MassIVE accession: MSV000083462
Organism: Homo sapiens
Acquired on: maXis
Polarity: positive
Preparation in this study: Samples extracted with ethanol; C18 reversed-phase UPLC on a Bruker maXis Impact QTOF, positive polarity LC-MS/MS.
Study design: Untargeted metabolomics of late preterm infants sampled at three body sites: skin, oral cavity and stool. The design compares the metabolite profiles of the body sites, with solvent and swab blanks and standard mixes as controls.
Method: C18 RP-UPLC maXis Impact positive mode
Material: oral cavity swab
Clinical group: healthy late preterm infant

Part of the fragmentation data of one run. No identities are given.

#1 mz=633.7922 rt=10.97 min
```
79.0677=8
81.0328=15
87.0449=49
99.0805=38
101.0608=7
101.0976=7
108.0865=100
115.0764=63
117.0916=88
137.1075=44
157.1229=51
166.1274=26
175.1335=82
186.1241=24
195.1504=16
206.1413=7
215.1614=8
233.1756=35
291.2202=13
313.2014=16
331.2107=16
371.2433=10
387.2371=8
389.2517=40
390.2552=8
429.2808=8
447.2942=43
448.3009=15
487.3238=8
505.3380=39
506.3379=13
561.3585=7
563.3806=45
564.3839=14
621.4225=34
622.4225=9
```

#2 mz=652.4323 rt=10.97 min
```
99.0804=6
155.0796=6
174.0721=19
175.0720=9
203.0943=18
204.0877=7
207.0182=7
209.0313=14
232.1133=16
233.1113=8
247.0472=15
249.0628=20
251.0602=9
261.1350=10
262.1332=7
290.1567=7
305.0871=8
307.1039=15
309.1020=6
337.1056=26
365.1466=13
389.2523=8
423.1909=13
447.2955=10
481.2326=12
505.3363=12
539.2742=12
563.3788=16
564.3809=6
597.3173=12
621.4212=20
648.4432=12
648.7816=96
649.1135=100
649.4491=46
649.7820=14
```

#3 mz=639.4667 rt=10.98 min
```
115.0759=23
117.0912=79
157.1043=38
157.1212=30
175.1334=48
186.1257=32
215.1463=20
233.1745=31
313.1979=37
331.2086=27
342.2187=21
351.2266=41
371.2436=35
380.2473=61
380.7471=30
389.2525=79
409.2695=87
409.7697=26
429.2842=18
438.2910=76
438.7941=38
447.2950=100
448.2994=22
467.3108=57
467.8141=31
487.3274=17
496.3333=56
496.8314=26
505.3369=72
506.3456=18
525.3564=47
554.3765=23
563.3796=58
564.3831=17
583.3942=18
621.4183=56
```

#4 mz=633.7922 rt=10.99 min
```
81.0324=12
87.0453=48
99.0805=42
101.0975=8
108.0870=100
115.0762=43
117.0915=95
137.1072=64
157.1235=51
159.1394=9
166.1265=18
173.1199=9
175.1332=74
186.1244=17
195.1489=18
215.1539=11
224.1691=10
233.1746=45
255.1561=15
291.2172=13
313.1983=15
331.2090=21
371.2455=10
389.2539=50
429.2839=13
445.2776=8
447.2942=52
448.3017=17
487.3267=11
505.3377=45
506.3418=12
563.3793=33
564.3837=13
603.4151=8
621.4229=34
622.4279=9
```

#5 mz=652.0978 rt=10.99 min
```
99.0817=3
117.0922=3
174.0718=10
175.0711=3
203.0932=7
209.0313=5
232.1142=7
233.1129=4
247.0459=6
249.0631=7
251.0587=3
261.1353=4
290.1588=3
305.0890=3
307.1050=6
309.1010=3
337.1056=11
338.1070=3
365.1465=5
389.2540=3
423.1907=5
447.2950=5
481.2316=5
505.3364=5
539.2717=4
563.3799=8
564.3812=3
597.3157=4
621.4238=8
622.4296=3
648.1114=7
648.4465=72
648.7818=100
649.1161=62
649.4487=16
649.7854=6
```

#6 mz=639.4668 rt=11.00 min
```
87.0442=16
108.0860=22
115.0758=22
117.0915=87
157.1031=19
157.1228=25
175.1332=62
186.1236=43
233.1737=28
313.2003=28
331.2107=26
351.2271=33
371.2434=17
380.2475=54
380.7528=17
389.2524=86
409.2700=79
409.7694=33
438.2903=73
438.7916=32
447.2942=100
448.3017=28
467.3136=65
467.8146=32
496.3333=41
496.8352=26
505.3377=75
506.3412=21
525.3534=26
525.8549=16
545.3751=17
554.3765=19
563.3795=52
564.3827=16
621.4217=39
622.4233=18
```

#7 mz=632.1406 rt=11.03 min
```
81.0338=14
87.0454=50
99.0808=27
101.0976=10
108.0866=100
115.0760=31
117.0926=83
118.0926=8
137.1072=46
157.1222=48
159.1370=7
166.1286=40
175.1327=59
186.1243=14
195.1472=9
215.1470=7
233.1750=38
313.2024=13
331.2066=13
371.2434=8
389.2522=29
390.2545=12
429.2827=10
447.2947=34
448.2966=15
505.3379=41
506.3440=11
545.3724=9
561.3599=7
563.3798=28
564.3822=12
621.4210=27
622.4298=11
628.7565=11
629.0943=13
629.4345=7
```

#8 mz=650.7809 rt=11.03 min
```
117.0923=1
174.0724=3
175.0708=2
203.0930=2
204.0903=1
209.0316=2
232.1133=2
233.1128=1
247.0496=1
249.0625=3
261.1351=2
305.0900=1
307.1041=2
337.1057=5
365.1470=1
389.2507=2
423.1900=2
447.2932=3
481.2329=2
505.3377=3
539.2726=1
563.3817=3
564.3857=1
597.3172=1
621.4202=3
622.4208=2
647.7849=1
648.0043=1
648.1121=82
648.4468=100
648.7813=58
649.1162=27
```

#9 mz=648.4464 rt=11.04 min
```
99.0816=2
117.0915=6
157.1043=2
174.0725=2
175.1335=4
186.1254=2
203.0937=3
232.1145=3
233.1754=3
249.0645=2
313.1988=3
331.2090=3
337.1050=4
351.2255=2
371.2409=2
380.2478=5
380.7511=2
389.2519=7
409.2692=6
409.7711=3
438.2901=6
438.7927=3
447.2946=9
448.2985=2
467.3119=7
467.8141=3
496.3297=4
496.8359=3
505.3369=8
506.3398=2
525.3513=2
554.3760=3
563.3775=8
621.4230=8
622.4235=3
648.4465=100
```

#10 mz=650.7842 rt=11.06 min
```
117.0913=2
155.0788=1
174.0729=3
203.0927=2
209.0307=2
232.1158=2
233.1136=2
247.0477=2
249.0633=2
261.1366=2
307.1060=3
313.1989=1
337.1055=7
338.1093=2
365.1485=2
389.2496=2
423.1895=2
447.2925=3
448.2976=1
481.2316=1
505.3384=3
506.3367=1
539.2738=1
563.3806=3
564.3835=1
597.3099=2
621.4222=4
622.4310=2
648.1122=83
648.2368=1
648.4470=100
648.7811=59
649.1154=24
```

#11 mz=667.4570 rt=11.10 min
```
115.0762=3
117.0914=5
174.0726=7
175.1343=4
186.1238=5
203.0928=5
204.0915=2
232.1121=4
261.1372=3
313.1994=3
331.2045=3
365.1418=4
371.2409=4
380.2503=4
387.2371=4
389.2520=10
409.2700=7
423.1909=4
426.2372=3
437.2863=5
438.2831=4
445.2791=5
447.2941=11
448.2960=3
467.3145=7
467.8125=4
496.3328=4
503.3206=3
505.3362=11
506.3344=3
525.3532=4
561.3572=4
563.3794=7
597.3178=3
621.4240=9
667.4584=100
```

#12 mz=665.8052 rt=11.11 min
```
115.0751=39
117.0911=54
157.1044=32
157.1192=39
174.0704=27
175.1318=60
186.1234=54
203.0943=42
215.1449=41
233.1728=40
290.1559=36
351.2268=35
371.2410=28
379.2392=31
380.2455=47
387.2377=37
389.2521=79
408.2596=30
409.2633=62
438.2877=60
438.7901=26
445.2760=37
447.2932=100
467.3120=67
467.8133=33
496.3356=60
503.3239=28
505.3357=67
506.3451=36
525.3615=31
554.3813=27
561.3587=35
563.3795=73
583.3920=28
621.4205=67
663.4756=41
```

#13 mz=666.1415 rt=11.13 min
```
99.0811=24
115.0752=54
117.0911=62
157.1047=23
157.1213=32
174.0721=28
175.1328=57
186.1232=34
232.1127=40
313.2026=36
331.2048=28
351.2278=32
380.2482=39
380.7489=28
387.2353=25
389.2515=75
408.7648=23
409.2688=71
409.7704=31
438.2849=40
438.7945=33
445.2787=42
447.2952=100
467.3129=57
467.8105=25
496.3342=40
503.3195=22
505.3385=90
525.3492=40
554.3729=30
561.3652=25
563.3794=60
564.3801=25
619.4036=33
621.4210=69
663.4698=24
```

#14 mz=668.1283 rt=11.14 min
```
115.0772=6
117.0912=10
174.0720=7
175.1344=6
186.1233=7
203.0942=5
232.1151=4
233.1755=5
255.1557=4
313.1993=5
351.2281=6
371.2405=4
380.2487=10
387.2356=4
389.2516=12
409.2673=8
409.7731=5
438.2894=15
438.7903=5
447.2926=14
448.2983=4
467.3116=10
467.8160=5
496.3362=8
496.8350=5
505.3401=10
506.3433=5
525.3559=6
554.3760=4
561.3655=4
563.3787=10
564.3802=4
619.4021=4
621.4192=13
622.4203=4
668.1295=100
```

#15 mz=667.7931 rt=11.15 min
```
87.0462=2
99.0814=3
115.0755=4
117.0921=5
174.0715=3
175.1336=4
186.1254=3
203.0943=2
232.1153=3
233.1745=3
313.1989=3
331.2106=3
351.2266=3
371.2406=3
380.2455=6
380.7498=3
389.2529=6
409.2676=7
409.7705=2
438.2932=6
438.7950=3
447.2944=11
448.2964=3
467.3116=6
467.8128=3
496.3329=4
496.8326=3
505.3365=8
506.3421=3
525.3546=4
525.8560=3
563.3826=7
564.3834=3
621.4236=8
622.4265=3
667.7945=100
```

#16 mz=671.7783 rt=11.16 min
```
99.0821=4
115.0737=4
155.0803=3
174.0720=13
175.0715=4
191.0211=4
203.0940=13
209.0336=8
232.1123=11
233.1126=5
247.0457=9
249.0629=11
251.0609=4
261.1367=7
290.1546=6
307.1020=13
309.1056=4
347.1379=3
365.1423=7
389.2552=5
423.1880=7
447.2890=6
481.2319=7
505.3363=6
539.2752=7
541.2755=3
563.3765=12
597.3176=7
621.4236=10
622.4285=4
655.3622=5
667.7962=17
668.1290=100
668.4636=74
668.7962=33
669.1268=8
```

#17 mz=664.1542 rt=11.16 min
```
99.0812=33
115.0758=39
117.0918=78
157.1038=27
157.1232=34
175.1325=50
186.1237=37
215.1465=30
232.1154=24
233.1746=35
244.1664=31
313.1978=40
331.2104=33
351.2278=39
371.2422=27
380.2466=54
387.2386=24
389.2528=82
409.2704=86
409.7723=51
438.2902=71
438.7921=44
447.2946=100
448.2968=32
467.3127=70
467.8107=35
496.3329=59
496.8364=43
503.3221=28
505.3370=87
525.3525=39
525.8522=39
563.3777=74
564.3808=25
621.4188=73
622.4243=32
```

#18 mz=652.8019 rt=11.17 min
```
81.0331=6
87.0462=6
99.0822=12
108.0871=23
115.0761=18
117.0911=24
137.1067=9
157.1227=13
166.1287=10
175.1335=19
186.1271=7
195.1470=6
203.0935=6
204.0925=5
215.1476=5
232.1133=4
233.1748=13
247.0453=4
261.1376=6
291.2181=4
313.2058=5
337.1057=100
338.1089=11
371.2369=5
389.2520=11
423.1871=4
445.2744=7
447.2967=13
503.3235=6
505.3422=11
506.3392=4
563.3757=13
621.4241=16
622.4321=4
649.1161=8
649.4532=12
```

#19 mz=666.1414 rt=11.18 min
```
99.0810=30
115.0766=21
117.0916=76
157.1031=30
157.1233=31
174.0726=21
175.1331=46
186.1237=33
203.0941=24
215.1457=25
232.1138=34
233.1748=37
313.2003=32
331.2099=27
351.2265=35
371.2451=24
380.2471=69
389.2509=89
390.2536=27
409.2682=64
409.7720=36
438.2883=65
438.7948=44
447.2945=100
467.3121=72
467.8132=30
496.3314=40
496.8346=27
503.3221=23
505.3371=85
525.3549=32
563.3793=68
564.3831=20
583.3973=20
621.4208=78
622.4212=27
```

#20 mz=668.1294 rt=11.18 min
```
99.0813=3
117.0912=8
157.1031=4
174.0726=3
175.1326=6
186.1248=5
203.0922=3
215.1463=3
232.1157=3
233.1743=5
313.1985=6
331.2093=4
342.2235=3
351.2271=5
371.2401=6
380.2503=8
389.2525=12
409.2686=10
409.7715=6
429.2867=3
438.2896=11
438.7914=5
447.2949=14
448.2983=3
467.3130=9
467.8137=5
496.3305=8
496.8376=5
505.3367=13
525.3540=7
525.8569=3
554.3738=3
563.3777=12
621.4202=12
622.4257=5
668.1285=100
```

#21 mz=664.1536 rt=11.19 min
```
99.0819=26
117.0915=60
157.1029=20
157.1229=27
175.1329=57
186.1243=40
203.0932=20
233.1745=43
273.1873=25
313.2010=34
331.2100=31
342.2203=24
351.2252=30
371.2441=20
380.2496=57
380.7465=24
389.2528=77
409.2673=68
409.7706=33
438.2896=74
438.7937=39
447.2934=100
448.2986=32
467.3112=75
467.8118=44
496.3316=65
496.8357=36
505.3376=93
506.3416=31
525.3501=31
525.8524=27
554.3760=24
563.3795=72
564.3809=31
621.4212=85
622.4241=22
```

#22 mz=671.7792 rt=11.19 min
```
99.0804=4
117.0911=5
155.0791=5
174.0713=11
175.0701=5
203.0928=9
204.0893=4
209.0305=5
211.0267=4
232.1147=10
233.1138=5
247.0475=6
249.0623=14
261.1385=10
290.1576=5
305.0901=8
307.1062=8
365.1429=8
389.2525=6
405.1777=4
423.1908=6
447.2932=6
481.2386=6
505.3386=8
539.2781=5
563.3762=7
597.3121=6
598.3212=4
621.4230=8
655.3588=6
667.4651=4
667.7974=17
668.1275=100
668.4633=93
668.7966=38
669.1326=15
```

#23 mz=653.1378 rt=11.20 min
```
79.0669=5
87.0461=18
99.0816=13
101.0961=6
108.0865=44
115.0754=29
117.0912=41
118.0929=5
137.1067=17
157.1046=7
157.1225=28
166.1276=13
174.0748=8
175.1337=39
195.1506=10
204.1555=6
215.1489=6
232.1213=5
233.1749=16
234.1762=5
291.2152=6
313.1942=7
331.2113=7
337.1051=100
338.1097=20
389.2535=14
390.2532=7
429.2818=8
447.2928=23
448.2969=5
503.3179=6
505.3370=20
506.3344=7
563.3820=15
564.3834=8
621.4183=17
```

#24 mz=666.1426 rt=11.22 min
```
99.0799=18
117.0911=57
157.1041=19
174.0719=20
175.1330=37
186.1249=34
203.0943=17
215.1463=19
233.1734=35
313.1989=27
331.2106=27
351.2255=27
371.2403=27
380.2474=60
380.7491=23
389.2536=56
409.2690=48
409.7697=28
438.2895=56
438.7919=28
447.2936=100
448.2970=19
467.3129=60
467.8138=30
496.3313=42
496.8367=23
505.3371=68
506.3417=26
525.3522=32
525.8549=21
554.3763=17
563.3787=70
564.3840=23
583.3994=19
621.4231=73
622.4221=21
```

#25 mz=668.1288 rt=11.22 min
```
99.0816=3
117.0921=6
157.1044=4
157.1228=4
175.1339=6
186.1243=3
232.1150=3
313.1982=4
331.2082=4
342.2209=3
351.2267=4
371.2420=4
380.2470=6
380.7503=4
389.2524=11
409.2679=8
409.7709=3
429.2860=3
438.2894=10
438.7929=5
447.2937=12
448.2975=3
467.3098=10
467.8127=5
496.3306=7
496.8340=5
505.3361=12
506.3388=4
525.3535=4
525.8548=4
554.3788=4
563.3795=9
564.3845=3
621.4199=11
622.4280=4
668.1286=100
```

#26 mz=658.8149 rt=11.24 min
```
99.0806=26
115.0760=19
117.0918=63
157.1039=22
157.1218=32
175.1336=51
186.1245=33
215.1464=18
233.1737=36
313.1971=34
331.2102=28
342.2213=21
351.2264=31
371.2422=20
380.2475=56
380.7511=22
389.2513=71
390.2596=17
409.2689=77
409.7721=24
429.2842=17
438.2905=83
438.7928=31
447.2941=100
467.3117=71
467.8116=36
496.3336=53
496.8351=34
505.3378=68
506.3434=20
525.3523=51
525.8535=17
554.3729=20
563.3783=52
583.3954=18
621.4226=37
```

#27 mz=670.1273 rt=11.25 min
```
174.0736=2
203.0921=1
209.0313=1
232.1152=2
249.0620=2
307.1053=1
365.1480=1
389.2519=2
423.1900=1
447.2932=2
505.3351=2
539.2718=1
563.3792=2
597.3171=1
621.4236=2
666.7858=1
667.1254=2
667.4596=78
667.7942=100
668.1277=60
668.4631=26
```

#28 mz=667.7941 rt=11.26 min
```
99.0810=2
117.0916=5
157.1030=2
174.0728=2
175.1333=3
186.1250=3
233.1738=2
249.0624=2
313.1999=3
331.2101=2
351.2266=3
371.2421=2
380.2479=5
380.7483=2
389.2519=7
390.2556=2
409.2700=5
409.7715=2
438.2899=6
438.7931=3
447.2949=8
448.2975=2
467.3110=6
467.8143=3
496.3301=5
496.8344=2
505.3358=7
506.3402=3
525.3528=3
525.8556=2
554.3745=2
563.3790=7
564.3837=2
621.4208=8
622.4226=3
667.7941=100
```

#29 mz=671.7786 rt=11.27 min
```
117.0917=4
174.0716=9
175.0720=4
203.0931=6
204.0921=3
209.0331=5
232.1132=7
233.1140=3
247.0472=5
249.0638=9
251.0578=3
261.1343=3
262.1339=3
289.0975=3
290.1559=3
305.0905=4
307.1027=6
365.1490=5
389.2518=3
423.1901=7
447.2956=5
481.2345=4
505.3413=6
539.2732=5
563.3749=6
597.3180=5
621.4200=7
622.4290=3
655.3573=4
667.4598=3
667.7971=16
668.1284=100
668.4625=74
668.7967=36
669.1352=9
669.4682=3
```

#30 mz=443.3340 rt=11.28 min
```
135.1211=3
179.0692=5
259.0368=10
315.0960=9
333.1052=6
343.1620=4
389.1723=16
441.3214=6
443.3361=100
```

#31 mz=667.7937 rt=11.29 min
```
99.0818=2
117.0912=5
157.1035=2
175.1327=3
186.1247=2
233.1755=2
261.1351=2
313.1992=2
331.2112=2
342.2204=2
351.2272=2
371.2406=3
380.2477=5
380.7487=2
389.2520=6
409.2683=6
409.7696=2
429.2830=1
438.2915=5
438.7911=2
447.2949=8
448.2956=2
467.3114=5
467.8120=2
496.3328=4
496.8335=3
505.3365=7
506.3405=2
525.3539=3
525.8555=1
554.3772=2
563.3772=6
564.3803=2
621.4211=7
622.4254=2
667.7939=100
```

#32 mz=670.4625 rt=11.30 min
```
174.0729=2
175.0706=1
203.0934=1
204.0899=1
209.0321=1
232.1145=2
249.0642=2
261.1349=1
307.1046=2
365.1487=2
389.2513=2
423.1884=1
447.2958=2
505.3381=1
539.2734=1
563.3783=2
597.3196=1
621.4172=2
622.4280=1
655.3591=1
667.1210=1
667.4593=98
667.7936=100
667.9528=1
668.1275=70
668.4638=29
668.7974=11
```

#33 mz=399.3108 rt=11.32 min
```
115.9643=11
116.9710=5
117.9591=5
133.9748=5
147.1159=5
149.9879=5
248.0696=5
271.1086=3
325.1480=4
331.9581=3
352.6796=11
353.1791=6
353.6773=7
399.3088=100
```

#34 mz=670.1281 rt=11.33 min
```
117.0907=1
174.0723=1
203.0937=1
209.0309=1
232.1148=2
249.0616=1
307.1028=1
389.2495=2
423.1939=1
447.2938=2
481.2343=1
505.3365=2
563.3747=2
621.4222=2
622.4252=2
667.4593=76
667.7939=100
668.0288=1
668.1279=61
668.4618=27
```

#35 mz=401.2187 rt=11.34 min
```
115.9644=17
116.9736=5
117.9632=6
118.9705=8
133.9749=9
135.9698=6
147.1149=4
247.9350=5
248.0703=10
250.0640=4
264.1052=7
266.0933=3
271.1155=4
306.9946=4
325.1565=4
331.9557=3
344.6726=4
352.6809=10
353.1849=9
353.6842=7
354.6781=4
399.3093=100
```

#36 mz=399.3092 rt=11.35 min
```
115.9639=9
116.9726=3
117.9593=3
118.9660=4
133.9738=4
147.1185=6
149.9867=3
264.1014=4
352.6797=14
353.1853=8
353.6799=6
395.9654=4
399.3093=100
```

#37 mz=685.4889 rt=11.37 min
```
115.0756=41
117.0924=90
157.1215=45
175.1346=54
232.1144=49
233.1123=23
233.1758=27
261.1354=26
290.1525=30
307.1054=31
313.1969=38
351.2276=49
351.7290=22
380.2489=36
387.2332=47
389.2528=58
409.2674=26
429.2855=26
438.2896=55
438.7928=26
445.2751=38
447.2960=100
466.3004=32
467.3078=54
495.3291=39
503.3211=29
505.3363=55
524.3417=24
525.3589=38
561.3612=26
563.3824=49
583.3945=25
619.4026=24
621.4265=49
677.4578=26
679.4576=66
```

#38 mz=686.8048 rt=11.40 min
```
99.0801=3
115.0755=7
117.0908=5
157.1039=5
175.1325=6
186.1249=4
203.0936=4
232.1159=3
233.1749=3
249.0643=5
313.1975=3
331.2085=4
371.2427=4
380.2481=6
387.2352=4
389.2503=8
409.2702=7
437.2859=3
438.2885=8
445.2782=4
447.2925=8
467.3117=8
467.8101=4
496.3343=6
503.3165=3
505.3347=9
525.3583=3
525.8537=3
554.3782=4
561.3593=4
563.3776=7
621.4222=10
677.4459=3
679.4637=11
680.4636=4
686.8043=100
```

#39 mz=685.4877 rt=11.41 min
```
115.0776=51
117.0914=75
157.1039=34
174.0711=22
175.1343=70
203.0921=23
233.1776=35
313.1968=38
342.2202=26
351.2252=26
371.2423=32
379.2389=23
380.2464=46
380.7498=23
387.2339=27
389.2502=78
409.2679=61
438.2872=69
438.7927=45
445.2788=49
447.2919=86
448.2963=22
467.3115=100
467.8131=37
496.3311=51
503.3219=33
505.3375=70
525.3511=25
554.3807=28
563.3770=70
619.4042=23
621.4210=84
622.4282=29
677.4512=24
679.4662=92
680.4677=38
```

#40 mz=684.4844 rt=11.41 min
```
99.0812=33
115.0756=38
117.0917=99
175.1326=50
186.1253=33
204.0935=34
232.1147=30
233.1746=59
313.1969=32
331.2102=35
351.2267=60
380.2472=93
389.2533=61
408.2611=34
409.2681=76
409.7759=26
438.2877=66
438.7892=40
445.2785=42
447.2943=98
466.3037=30
467.3131=66
467.8107=46
496.3326=77
496.8324=39
503.3193=34
505.3365=69
506.3434=28
525.3516=39
525.8541=27
554.3707=42
563.3801=68
583.3992=29
621.4188=80
679.4619=100
680.4674=29
```
